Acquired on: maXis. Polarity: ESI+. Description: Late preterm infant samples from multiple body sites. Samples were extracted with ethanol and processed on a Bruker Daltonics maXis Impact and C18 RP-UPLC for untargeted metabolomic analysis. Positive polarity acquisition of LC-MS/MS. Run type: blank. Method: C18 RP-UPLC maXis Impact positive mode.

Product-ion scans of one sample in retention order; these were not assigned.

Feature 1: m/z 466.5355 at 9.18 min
337.1054:13 466.5358:100

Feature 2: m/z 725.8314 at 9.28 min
175.1334:9 337.1065:41 389.2480:8 409.2673:9 438.2832:8 447.2975:12 496.3362:8 525.3455:8 679.4642:11 725.8347:100

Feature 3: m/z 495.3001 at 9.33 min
242.2886:8 495.2999:100

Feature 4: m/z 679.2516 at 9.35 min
337.1054:52 338.1094:13 365.1370:100 366.1404:27 367.1439:3

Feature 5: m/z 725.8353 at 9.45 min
117.0923:6 380.2509:7 389.2526:6 409.2705:10 438.2872:7 467.3070:7 496.3359:6 505.3321:6 679.4595:7 725.8341:100

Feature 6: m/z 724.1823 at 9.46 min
175.1344:70 337.1048:69 409.2672:99 438.2863:76 447.2908:90 496.3306:58 525.3553:59 563.3784:86 621.4187:64 679.4609:100

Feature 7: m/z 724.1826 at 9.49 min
117.0894:85 233.1716:70 409.2661:83 438.2907:87 447.2954:72 467.3130:100 496.3282:87 505.3382:80 563.3754:89 621.4163:77

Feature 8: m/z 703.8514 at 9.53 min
108.0850:3 117.0909:10 175.1350:9 184.0738:100 185.0764:5 233.1749:6 337.1072:5 339.2887:10 365.1362:77 366.1390:9

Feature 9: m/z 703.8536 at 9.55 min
87.0443:5 108.0866:7 115.0765:7 117.0915:13 175.1340:8 184.0741:100 337.1045:12 339.2906:15 365.1367:68 366.1415:12

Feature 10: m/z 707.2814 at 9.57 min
99.0800:8 108.0850:10 115.0748:8 117.0911:18 157.1220:5 175.1331:12 184.0746:45 337.1040:7 365.1363:100 366.1387:27

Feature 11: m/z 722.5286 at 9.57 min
117.0913:74 175.1323:62 389.2542:100 409.2668:98 438.2905:69 447.2903:83 467.3076:94 496.3373:60 621.4150:63 679.4565:75

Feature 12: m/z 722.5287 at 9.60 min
175.1330:71 380.2465:68 389.2482:60 409.2684:95 438.2889:100 438.7921:73 447.2939:64 467.3104:91 621.4167:61 679.4629:65

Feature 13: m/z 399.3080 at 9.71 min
115.9627:12 379.3171:7 397.2989:5 399.3094:100

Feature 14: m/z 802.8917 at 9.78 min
87.0439:13 184.0744:14 186.1259:16 273.1857:12 337.1022:19 467.3043:12 525.3548:12 583.3955:12 737.4997:14 802.8906:100

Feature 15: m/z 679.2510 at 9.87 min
337.1056:47 338.1084:10 365.1369:100 366.1410:22 367.1432:3

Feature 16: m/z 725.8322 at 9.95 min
117.0900:7 175.1347:8 361.2770:8 380.2480:8 389.2498:9 447.2924:8 467.3107:12 505.3351:6 679.4539:7 725.8354:100

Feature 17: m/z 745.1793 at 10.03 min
184.0744:14 337.1063:14 438.2894:18 447.2953:16 467.3102:11 496.3289:9 505.3379:9 679.4633:13 737.5023:9 745.1822:100

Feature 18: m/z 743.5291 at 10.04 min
117.0916:80 175.1327:61 184.0725:100 409.2742:62 438.2867:70 447.2933:82 467.3123:60 467.8095:71 505.3307:55 525.3543:68

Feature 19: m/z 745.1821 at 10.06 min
184.0735:8 337.1054:8 380.2461:9 409.2681:9 438.2895:12 467.3122:10 496.3342:8 496.8372:7 525.3527:10 745.1825:100

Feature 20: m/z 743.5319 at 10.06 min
184.0736:96 186.1237:58 389.2538:68 409.2710:71 438.2910:88 447.2968:100 467.3099:88 621.4238:56 679.4655:77 737.5015:64

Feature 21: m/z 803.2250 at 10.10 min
157.1227:12 337.1027:12 389.2534:9 409.2727:15 438.2895:9 467.3135:15 525.3527:12 744.8456:16 745.1782:18 803.2220:100

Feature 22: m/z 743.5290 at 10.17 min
117.0913:100 409.2679:83 438.2878:78 447.2951:82 467.3076:98 525.3539:61 563.3751:61 621.4166:72 679.4597:67 737.4996:70

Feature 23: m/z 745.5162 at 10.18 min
117.0911:15 409.2686:13 438.2914:19 447.2914:18 467.3114:15 496.3313:14 525.3514:12 679.4620:11 737.5068:13 745.5170:100

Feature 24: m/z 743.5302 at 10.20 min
117.0905:77 175.1324:62 380.2484:71 409.2682:84 438.2898:100 447.2931:66 467.3071:84 496.3314:85 563.3788:60 737.5054:85

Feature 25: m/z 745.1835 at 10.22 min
117.0915:7 409.2694:9 438.2895:10 447.2925:8 467.3079:10 496.3293:8 505.3369:7 525.3519:10 737.5081:8 745.1834:100

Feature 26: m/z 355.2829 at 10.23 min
115.9649:6 355.2837:100

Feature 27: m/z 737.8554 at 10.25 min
117.0910:99 175.1335:64 389.2537:53 409.2663:51 438.2881:100 447.2931:74 467.3092:75 496.3305:52 505.3356:75 621.4169:50

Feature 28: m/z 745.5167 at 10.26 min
117.0908:12 175.1322:12 438.2900:13 447.2943:11 467.3084:17 496.3335:11 505.3370:13 554.3719:12 737.4999:13 745.5165:100

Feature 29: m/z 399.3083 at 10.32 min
115.9629:5 396.4328:10 397.4209:5 399.3096:100

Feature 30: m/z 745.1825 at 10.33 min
117.0917:9 409.2675:9 438.2899:12 447.2941:9 467.3118:10 496.3323:10 525.3516:9 679.4608:8 737.5029:9 745.1806:100
